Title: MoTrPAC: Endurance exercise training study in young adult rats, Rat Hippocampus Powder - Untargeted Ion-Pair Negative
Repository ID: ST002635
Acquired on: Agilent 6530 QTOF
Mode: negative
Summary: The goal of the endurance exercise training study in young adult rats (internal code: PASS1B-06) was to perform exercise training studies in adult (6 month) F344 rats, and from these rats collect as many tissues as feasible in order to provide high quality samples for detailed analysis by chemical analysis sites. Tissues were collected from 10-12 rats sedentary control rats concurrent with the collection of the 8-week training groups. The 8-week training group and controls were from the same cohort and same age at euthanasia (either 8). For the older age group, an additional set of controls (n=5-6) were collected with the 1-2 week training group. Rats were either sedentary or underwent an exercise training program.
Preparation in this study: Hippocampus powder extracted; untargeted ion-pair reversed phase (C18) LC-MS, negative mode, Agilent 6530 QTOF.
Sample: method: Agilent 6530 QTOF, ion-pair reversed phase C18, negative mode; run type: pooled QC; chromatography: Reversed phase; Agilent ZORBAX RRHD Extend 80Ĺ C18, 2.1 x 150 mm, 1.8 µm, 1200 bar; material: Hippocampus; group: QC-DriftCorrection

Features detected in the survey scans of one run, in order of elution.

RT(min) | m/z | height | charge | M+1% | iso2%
7.85 | 745.031 | 1.3e3 | - | - | -
7.85 | 1099.073 | 1.2e3 | - | - | -
7.85 | 959.003 | 1.1e3 | - | - | -
7.85 | 939.993 | 1.1e3 | - | - | -
7.87 | 449.057 | 4.4e3 | - | - | -
7.87 | 1185.059 | 3.6e3 | 1 | 39 | 21
7.87 | 691.028 | 3.4e3 | 1 | 22 | -
7.87 | 951.059 | 3.3e3 | 1 | 55 | -
7.87 | 1031.030 | 3.2e3 | - | - | -
7.87 | 1163.080 | 2.9e3 | 1 | 46 | -
7.87 | 1009.047 | 2.3e3 | - | - | -
7.87 | 706.991 | 2.2e3 | - | - | -
7.87 | 553.046 | 2.1e3 | - | - | -
7.87 | 427.015 | 1.7e3 | - | - | -
7.87 | 1113.041 | 1.5e3 | - | - | -
7.87 | 481.016 | 1.3e3 | - | - | -
7.87 | 713.009 | 1.1e3 | - | - | -
7.87 | 505.977 | 1.1e3 | - | - | -
7.87 | 630.110 | 1.1e3 | - | - | -
7.87 | 575.027 | 1.0e3 | - | - | -
7.87 | 690.016 | 1.0e3 | - | - | -
7.88 | 754.024 | 3.8e3 | 1 | 26 | -
7.88 | 420.997 | 3.8e3 | 1 | 28 | -
7.88 | 422.955 | 3.2e3 | - | - | -
7.88 | 503.000 | 2.7e3 | - | - | -
7.88 | 685.011 | 2.6e3 | - | - | -
7.88 | 492.983 | 2.4e3 | - | - | -
7.88 | 767.022 | 2.2e3 | - | - | -
7.88 | 429.988 | 2.0e3 | - | - | -
7.88 | 769.990 | 1.4e3 | - | - | -
7.88 | 527.962 | 1.3e3 | - | - | -
7.88 | 530.994 | 1.2e3 | - | - | -
7.88 | 560.198 | 1.2e3 | - | - | -
7.88 | 1143.032 | 1.0e3 | - | - | -
7.90 | 789.004 | 2.1e3 | - | - | -
7.90 | 1100.044 | 1.9e3 | 1 | 47 | -
7.90 | 748.003 | 1.8e3 | - | - | -
7.90 | 1053.004 | 1.3e3 | - | - | -
7.90 | 855.012 | 1.2e3 | - | - | -
7.90 | 606.985 | 1.2e3 | - | - | -
7.90 | 1036.037 | 1.1e3 | - | - | -
7.90 | 1135.022 | 1.0e3 | - | - | -
7.98 | 1140.048 | 1.3e3 | - | - | -
8.00 | 348.027 | 1.8e3 | - | - | -
8.00 | 1124.038 | 1.7e3 | - | - | -
8.00 | 713.077 | 1.5e3 | - | - | -
8.00 | 78.955 | 1.4e3 | - | - | -
8.00 | 1085.100 | 1.3e3 | - | - | -
8.00 | 853.998 | 1.3e3 | - | - | -
8.00 | 770.027 | 1.0e3 | - | - | -
8.00 | 1197.020 | 1.0e3 | - | - | -
8.02 | 983.930 | 2.7e3 | - | - | -
8.02 | 461.952 | 1.5e3 | - | - | -
8.02 | 918.059 | 1.3e3 | - | - | -
8.03 | 1110.570 | 1.5e3 | - | - | -
8.08 | 754.060 | 2.7e3 | - | - | -
8.08 | 848.034 | 2.5e3 | - | - | -
8.08 | 384.031 | 2.1e3 | - | - | -
8.08 | 867.048 | 1.9e3 | 1 | 41 | -
8.08 | 1154.108 | 1.5e3 | - | - | -
8.08 | 854.048 | 1.4e3 | - | - | -
8.08 | 839.036 | 1.4e3 | - | - | -
8.08 | 785.038 | 1.3e3 | - | - | -
8.08 | 770.069 | 1.3e3 | - | - | -
8.08 | 482.006 | 1.2e3 | - | - | -
8.08 | 1140.103 | 1.1e3 | - | - | -
8.08 | 469.013 | 1.1e3 | - | - | -
8.08 | 718.070 | 1.0e3 | - | - | -
8.08 | 1127.115 | 1.0e3 | - | - | -
8.10 | 1196.078 | 1.5e3 | - | - | -
8.10 | 461.976 | 1.3e3 | - | - | -
8.10 | 463.006 | 9.8e2 | - | - | -
8.12 | 917.050 | 2.4e3 | - | - | -
8.12 | 933.014 | 1.1e3 | - | - | -
8.12 | 918.037 | 1.0e3 | - | - | -
8.13 | 1062.014 | 2.3e3 | 1 | 27 | -
8.13 | 721.055 | 1.6e3 | - | - | -
8.13 | 1084.120 | 1.1e3 | - | - | -
8.15 | 1037.931 | 3.2e3 | 1 | 24 | -
8.15 | 1062.021 | 2.0e3 | 1 | 31 | -
8.15 | 699.074 | 1.6e3 | - | - | -
8.15 | 996.003 | 1.2e3 | - | - | -
8.20 | 878.745 | 1.0e3 | - | - | -
8.27 | 505.000 | 1.3e3 | - | - | -
8.30 | 59.015 | 1.5e3 | - | - | -
8.32 | 513.255 | 1.5e3 | - | - | -
8.32 | 611.149 | 1.2e3 | - | - | -
8.33 | 132.923 | 9.7e2 | - | - | -
8.37 | 643.251 | 1.0e3 | - | - | -
8.38 | 658.259 | 1.5e3 | - | - | -
8.40 | 463.012 | 1.3e3 | - | - | -
8.43 | 130.944 | 2.4e3 | - | - | -
8.43 | 116.928 | 1.1e3 | - | - | -
8.45 | 473.261 | 1.7e3 | - | - | -
8.48 | 670.093 | 1.9e3 | - | - | -
8.48 | 710.120 | 1.8e3 | - | - | -
8.48 | 732.079 | 1.5e3 | - | - | -
8.48 | 463.992 | 1.1e3 | - | - | -
8.48 | 527.032 | 9.8e2 | - | - | -
8.50 | 1070.151 | 4.3e3 | - | - | -
8.50 | 1059.658 | 2.9e3 | - | - | -
8.50 | 896.617 | 2.7e3 | - | - | -
8.50 | 1098.099 | 2.6e3 | - | - | -
8.50 | 78.961 | 2.3e3 | - | - | -
8.50 | 707.137 | 2.3e3 | - | - | -
8.50 | 1077.183 | 1.9e3 | - | - | -
8.50 | 749.039 | 1.8e3 | - | - | -
8.50 | 886.124 | 1.8e3 | - | - | -
8.50 | 1060.157 | 1.8e3 | - | - | -
8.50 | 102.043 | 1.6e3 | - | - | -
8.50 | 81.990 | 1.6e3 | - | - | -
8.50 | 81.870 | 1.5e3 | - | - | -
8.50 | 63.563 | 1.5e3 | - | - | -
8.50 | 83.249 | 1.4e3 | - | - | -
8.50 | 718.107 | 1.4e3 | - | - | -
8.50 | 93.768 | 1.2e3 | - | - | -
8.50 | 65.153 | 1.1e3 | - | - | -
8.52 | 59.880 | 4.3e3 | - | - | -
8.52 | 61.062 | 3.7e3 | - | - | -
8.52 | 61.115 | 3.1e3 | - | - | -
8.52 | 61.696 | 2.8e3 | - | - | -
8.52 | 61.538 | 2.3e3 | - | - | -
8.52 | 80.504 | 2.0e3 | - | - | -
8.52 | 107.577 | 1.7e3 | - | - | -
8.52 | 63.616 | 1.5e3 | - | - | -
8.52 | 61.657 | 1.3e3 | - | - | -
8.52 | 907.611 | 1.3e3 | - | - | -
8.52 | 76.131 | 1.3e3 | - | - | -
8.52 | 60.825 | 1.1e3 | - | - | -
8.52 | 51.300 | 1.1e3 | - | - | -
8.52 | 83.068 | 1.1e3 | - | - | -
8.53 | 60.010 | 3.7e3 | - | - | -
8.53 | 60.037 | 3.4e3 | - | - | -
8.53 | 60.117 | 3.2e3 | - | - | -
8.53 | 59.908 | 3.1e3 | - | - | -
8.53 | 61.617 | 2.7e3 | - | - | -
8.53 | 79.327 | 2.7e3 | - | - | -
8.53 | 61.221 | 2.6e3 | - | - | -
8.53 | 59.802 | 2.6e3 | - | - | -
8.53 | 79.267 | 2.6e3 | - | - | -
8.53 | 61.168 | 2.6e3 | - | - | -
8.53 | 80.565 | 2.5e3 | - | - | -
8.53 | 124.244 | 2.5e3 | - | - | -
8.53 | 62.174 | 2.4e3 | - | - | -
8.53 | 89.743 | 2.3e3 | - | - | -
8.53 | 59.853 | 2.2e3 | - | - | -
8.53 | 79.208 | 2.1e3 | - | - | -
8.53 | 1054.199 | 2.1e3 | - | - | -
8.53 | 80.685 | 1.9e3 | - | - | -
8.53 | 102.237 | 1.8e3 | - | - | -
8.53 | 89.651 | 1.8e3 | - | - | -
8.53 | 91.701 | 1.8e3 | - | - | -
8.53 | 79.385 | 1.6e3 | - | - | -
8.53 | 60.748 | 1.5e3 | - | - | -
8.53 | 125.798 | 1.5e3 | - | - | -
8.53 | 100.678 | 1.5e3 | - | - | -
8.53 | 102.369 | 1.5e3 | - | - | -
8.53 | 102.304 | 1.4e3 | - | - | -
8.53 | 63.133 | 1.4e3 | - | - | -
8.53 | 61.273 | 1.4e3 | - | - | -
8.53 | 90.766 | 1.3e3 | - | - | -
8.53 | 63.534 | 1.3e3 | - | - | -
8.53 | 666.103 | 1.3e3 | - | - | -
8.53 | 125.729 | 1.2e3 | - | - | -
8.53 | 75.179 | 1.1e3 | - | - | -
8.53 | 75.094 | 1.0e3 | - | - | -
8.55 | 1059.157 | 4.4e3 | - | - | -
8.55 | 368.038 | 3.0e3 | - | - | -
8.55 | 62.333 | 2.4e3 | - | - | -
8.55 | 61.777 | 2.2e3 | - | - | -
8.55 | 63.293 | 2.0e3 | - | - | -
8.55 | 61.855 | 1.9e3 | - | - | -
8.55 | 91.793 | 1.8e3 | - | - | -
8.55 | 792.090 | 1.7e3 | - | - | -
8.55 | 81.931 | 1.7e3 | - | - | -
8.55 | 100.741 | 1.6e3 | - | - | -
8.55 | 688.496 | 1.6e3 | - | - | -
8.55 | 447.986 | 1.6e3 | - | - | -
8.55 | 60.905 | 1.4e3 | - | - | -
8.55 | 103.544 | 1.2e3 | - | - | -
8.55 | 127.361 | 1.2e3 | - | - | -
8.55 | 125.514 | 1.0e3 | - | - | -
8.57 | 888.634 | 4.0e3 | 2 | 71 | -
8.57 | 697.128 | 3.9e3 | - | - | -
8.57 | 504.045 | 3.7e3 | - | - | -
8.57 | 63.455 | 3.3e3 | - | - | -
8.57 | 62.226 | 2.7e3 | - | - | -
8.57 | 797.103 | 2.4e3 | - | - | -
8.57 | 1097.103 | 2.2e3 | - | - | -
8.57 | 81.812 | 2.2e3 | - | - | -
8.57 | 63.373 | 2.1e3 | - | - | -
8.57 | 65.234 | 1.9e3 | - | - | -
8.57 | 61.010 | 1.9e3 | - | - | -
8.57 | 897.117 | 1.8e3 | - | - | -
8.57 | 83.185 | 1.7e3 | - | - | -
8.57 | 80.446 | 1.6e3 | - | - | -
8.57 | 62.386 | 1.5e3 | - | - | -
8.57 | 51.227 | 1.5e3 | - | - | -
8.57 | 102.108 | 1.4e3 | - | - | -
8.57 | 64.746 | 1.4e3 | - | - | -
8.57 | 64.635 | 1.4e3 | - | - | -
8.57 | 62.493 | 1.3e3 | - | - | -
8.57 | 103.676 | 1.3e3 | - | - | -
8.57 | 52.927 | 1.3e3 | - | - | -
8.57 | 66.867 | 1.2e3 | - | - | -
8.57 | 65.314 | 1.2e3 | - | - | -
8.57 | 93.862 | 1.1e3 | - | - | -
8.57 | 96.970 | 1.1e3 | - | - | -
8.57 | 91.937 | 1.0e3 | - | - | -
8.57 | 53.002 | 9.8e2 | - | - | -
8.58 | 1081.140 | 4.0e3 | 1 | 51 | -
8.58 | 1160.139 | 3.5e3 | 1 | 54 | -
8.58 | 1182.120 | 3.2e3 | 1 | 37 | 31
8.58 | 794.060 | 2.9e3 | - | - | -
8.58 | 885.625 | 2.7e3 | - | - | -
8.58 | 1081.640 | 2.5e3 | 2 | 83 | -
8.58 | 319.036 | 1.8e3 | - | - | -
8.58 | 67.033 | 1.7e3 | - | - | -
8.58 | 507.020 | 1.6e3 | - | - | -
8.58 | 64.584 | 1.6e3 | - | - | -
8.58 | 52.855 | 1.6e3 | - | - | -
8.58 | 942.613 | 1.3e3 | - | - | -
8.58 | 509.995 | 1.2e3 | - | - | -
8.58 | 54.502 | 1.0e3 | - | - | -
8.58 | 65.070 | 1.0e3 | - | - | -
8.58 | 1099.101 | 9.9e2 | - | - | -
8.60 | 899.623 | 3.5e3 | 2 | 72 | -
8.60 | 1092.128 | 3.1e3 | - | - | -
8.60 | 1070.651 | 3.1e3 | - | - | -
8.60 | 1084.648 | 2.9e3 | - | - | -
8.60 | 1106.126 | 2.7e3 | 1 | 54 | -
8.60 | 453.015 | 1.8e3 | - | - | -
8.60 | 1127.133 | 1.4e3 | - | - | -
8.60 | 778.094 | 1.1e3 | - | - | -
8.60 | 472.085 | 1.1e3 | - | - | -
8.60 | 1162.078 | 1.0e3 | - | - | -
8.62 | 731.077 | 4.4e3 | - | - | -
8.62 | 532.044 | 4.0e3 | 1 | 32 | -
8.62 | 516.012 | 3.8e3 | - | - | -
8.62 | 1163.106 | 3.0e3 | 1 | 44 | -
8.62 | 461.997 | 2.0e3 | - | - | -
8.62 | 1118.086 | 1.8e3 | 1 | 49 | 61
8.62 | 466.015 | 1.5e3 | - | - | -
8.62 | 753.059 | 1.4e3 | - | - | -
8.62 | 1095.136 | 1.1e3 | - | - | -
8.62 | 1134.617 | 9.6e2 | - | - | -
8.63 | 709.119 | 4.3e3 | - | - | -
8.63 | 526.028 | 3.9e3 | - | - | -
8.63 | 816.046 | 2.7e3 | - | - | -
8.63 | 819.084 | 2.6e3 | - | - | -
8.63 | 915.108 | 1.8e3 | 1 | 38 | -
8.63 | 822.058 | 1.7e3 | - | - | -
8.63 | 815.025 | 1.4e3 | - | - | -
8.63 | 586.048 | 1.4e3 | - | - | -
8.63 | 1122.124 | 1.3e3 | - | - | -
8.63 | 614.048 | 1.3e3 | - | - | -
8.63 | 942.113 | 1.2e3 | - | - | -
8.63 | 937.091 | 1.1e3 | - | - | -
8.63 | 690.034 | 1.1e3 | - | - | -
8.63 | 589.021 | 9.9e2 | - | - | -
8.63 | 817.040 | 9.6e2 | - | - | -
8.65 | 885.056 | 4.4e3 | 1 | 26 | -
8.65 | 513.036 | 3.8e3 | - | - | -
8.65 | 835.059 | 2.5e3 | 1 | 27 | -
8.65 | 535.019 | 2.4e3 | - | - | -
8.65 | 1185.092 | 2.3e3 | 1 | 62 | -
8.65 | 608.029 | 2.2e3 | - | - | -
8.65 | 529.002 | 2.0e3 | - | - | -
8.65 | 568.048 | 1.6e3 | - | - | -
8.65 | 986.002 | 1.5e3 | - | - | -
8.65 | 537.993 | 1.2e3 | - | - | -
8.65 | 853.217 | 1.1e3 | - | - | -
8.67 | 557.282 | 2.5e3 | - | - | -
8.67 | 901.031 | 1.8e3 | - | - | -
8.67 | 879.040 | 1.6e3 | - | - | -
8.67 | 1051.946 | 1.2e3 | - | - | -
8.67 | 920.036 | 1.2e3 | - | - | -
8.67 | 617.019 | 1.2e3 | - | - | -
8.67 | 1096.288 | 1.1e3 | - | - | -
8.68 | 1011.310 | 2.6e3 | 1 | 52 | -
8.68 | 611.005 | 1.2e3 | - | - | -
8.70 | 970.032 | 2.0e3 | 1 | 24 | -
8.70 | 964.014 | 9.8e2 | - | - | -
8.72 | 600.989 | 1.2e3 | - | - | -
8.73 | 608.025 | 1.4e3 | - | - | -
8.75 | 608.099 | 1.2e3 | - | - | -
8.77 | 506.156 | 2.1e3 | - | - | -
8.80 | 517.287 | 4.0e3 | 1 | 29 | -
8.82 | 984.996 | 1.2e3 | - | - | -
8.87 | 130.945 | 1.5e3 | - | - | -
8.88 | 1041.040 | 1.0e3 | - | - | -
8.90 | 1036.003 | 9.7e2 | - | - | -
8.95 | 675.107 | 1.8e3 | - | - | -
8.95 | 328.045 | 1.7e3 | - | - | -
8.97 | 601.307 | 4.3e3 | 1 | 28 | -
8.97 | 604.282 | 9.6e2 | - | - | -
8.98 | 1002.168 | 3.5e3 | 1 | 61 | -
8.98 | 740.084 | 2.0e3 | - | - | -
8.98 | 996.170 | 1.9e3 | - | - | -
8.98 | 984.163 | 1.6e3 | - | - | -
8.98 | 753.083 | 1.5e3 | - | - | -
9.00 | 306.077 | 3.8e3 | - | - | -
9.00 | 844.359 | 2.5e3 | - | - | -
9.00 | 1090.753 | 1.9e3 | 2 | 72 | -
9.00 | 59.015 | 1.7e3 | - | - | -
9.00 | 974.202 | 1.7e3 | - | - | -
9.00 | 731.104 | 1.6e3 | - | - | -
9.00 | 871.173 | 1.4e3 | - | - | -
9.03 | 607.103 | 1.2e3 | - | - | -
9.03 | 1102.246 | 1.1e3 | 2 | 143 | -
9.03 | 802.312 | 1.1e3 | - | - | -
9.05 | 667.064 | 3.1e3 | 1 | 29 | 64
9.05 | 917.221 | 1.7e3 | 1 | 57 | -
9.05 | 739.023 | 1.2e3 | - | - | -
9.07 | 928.212 | 1.7e3 | 1 | 53 | -
9.07 | 275.088 | 1.6e3 | - | - | -
9.07 | 1092.251 | 9.7e2 | - | - | -
9.08 | 261.073 | 3.6e3 | - | - | -
9.08 | 773.197 | 2.6e3 | 1 | 41 | -
9.08 | 636.128 | 2.5e3 | 1 | 55 | -
9.08 | 561.313 | 2.3e3 | - | - | -
9.08 | 482.103 | 1.2e3 | - | - | -
9.08 | 395.088 | 1.1e3 | - | - | -
9.08 | 950.190 | 1.1e3 | - | - | -
9.08 | 939.199 | 1.0e3 | 2 | 98 | -
9.10 | 651.096 | 2.3e3 | - | - | -
9.10 | 247.058 | 2.2e3 | - | - | -
9.10 | 881.190 | 1.5e3 | 1 | 31 | -
9.10 | 661.128 | 1.3e3 | - | - | -
9.10 | 733.052 | 1.0e3 | - | - | -
9.12 | 671.079 | 2.1e3 | 1 | 42 | -
9.12 | 1007.238 | 1.7e3 | 1 | 44 | -
9.12 | 652.171 | 1.4e3 | - | - | -
9.12 | 1166.277 | 1.3e3 | 1 | 71 | -
9.12 | 762.066 | 1.3e3 | - | - | -
9.13 | 485.101 | 2.5e3 | - | - | -
9.15 | 279.010 | 1.7e3 | - | - | -
9.15 | 397.037 | 1.5e3 | - | - | -
9.15 | 903.173 | 1.4e3 | - | - | -
9.15 | 1097.251 | 1.3e3 | 1 | 66 | 57
9.16 | 1170.202 | 1.4e3 | - | - | -
9.18 | 1148.219 | 1.7e3 | - | - | -
9.20 | 866.140 | 3.6e3 | 1 | 37 | -
9.20 | 117.020 | 2.9e3 | - | - | -
9.20 | 860.130 | 1.7e3 | - | - | -
9.20 | 206.032 | 1.0e3 | - | - | -
9.21 | 1040.039 | 3.2e3 | - | - | -
9.21 | 629.136 | 2.2e3 | - | - | -
9.21 | 1099.160 | 1.5e3 | - | - | -
9.23 | 421.064 | 4.4e3 | - | - | -
9.23 | 645.334 | 4.0e3 | 1 | 28 | -
9.23 | 1076.152 | 4.0e3 | - | - | -
9.23 | 1098.137 | 3.4e3 | - | - | -
9.23 | 1054.169 | 3.0e3 | - | - | -
9.23 | 210.029 | 2.2e3 | - | - | -
9.23 | 557.093 | 2.1e3 | - | - | -
9.23 | 501.030 | 1.4e3 | - | - | -
9.23 | 761.040 | 1.4e3 | - | - | -
9.23 | 769.087 | 1.3e3 | - | - | -
9.23 | 78.960 | 1.2e3 | - | - | -
9.23 | 670.052 | 1.0e3 | - | - | -
9.23 | 528.023 | 1.0e3 | - | - | -
9.23 | 1093.145 | 1.0e3 | 1 | 74 | -
9.25 | 887.099 | 4.3e3 | - | - | -
9.25 | 676.064 | 4.0e3 | - | - | -
9.25 | 1077.177 | 3.4e3 | 1 | 51 | -
9.25 | 768.126 | 2.6e3 | 1 | 35 | -
9.25 | 909.080 | 2.3e3 | 1 | 46 | -
9.25 | 443.046 | 2.1e3 | - | - | -
9.25 | 1120.117 | 2.1e3 | 1 | 53 | -
9.25 | 1142.101 | 1.4e3 | - | - | -
9.25 | 790.109 | 1.3e3 | - | - | -
9.26 | 1101.156 | 1.9e3 | - | - | -
9.26 | 888.119 | 1.4e3 | - | - | -
9.26 | 648.307 | 1.4e3 | - | - | -
9.26 | 1023.127 | 1.2e3 | - | - | -
9.28 | 1079.174 | 4.2e3 | 1 | 43 | -
9.28 | 868.138 | 3.5e3 | 1 | 35 | -
9.28 | 322.045 | 2.2e3 | - | - | -
9.28 | 1026.139 | 2.1e3 | - | - | -
9.28 | 931.133 | 1.8e3 | 1 | 34 | -
9.28 | 717.126 | 1.6e3 | - | - | -
9.28 | 1186.133 | 1.2e3 | - | - | -
9.28 | 982.178 | 1.1e3 | - | - | -
9.30 | 1048.120 | 3.7e3 | 1 | 46 | -
9.30 | 1070.101 | 2.5e3 | 1 | 47 | -
9.30 | 720.100 | 2.0e3 | - | - | -
9.30 | 1009.099 | 1.6e3 | - | - | -
9.30 | 960.201 | 1.2e3 | - | - | -
9.30 | 890.121 | 1.1e3 | - | - | -
9.31 | 689.048 | 4.4e3 | - | - | -
9.31 | 820.047 | 3.8e3 | - | - | -
9.31 | 711.030 | 2.1e3 | - | - | -
9.31 | 951.131 | 1.3e3 | - | - | -
9.31 | 705.012 | 1.2e3 | - | - | -
9.33 | 663.016 | 1.4e3 | - | - | -
9.33 | 691.050 | 1.2e3 | - | - | -
9.33 | 1191.036 | 1.2e3 | - | - | -
9.33 | 1041.046 | 1.0e3 | - | - | -
9.33 | 861.075 | 9.8e2 | - | - | -
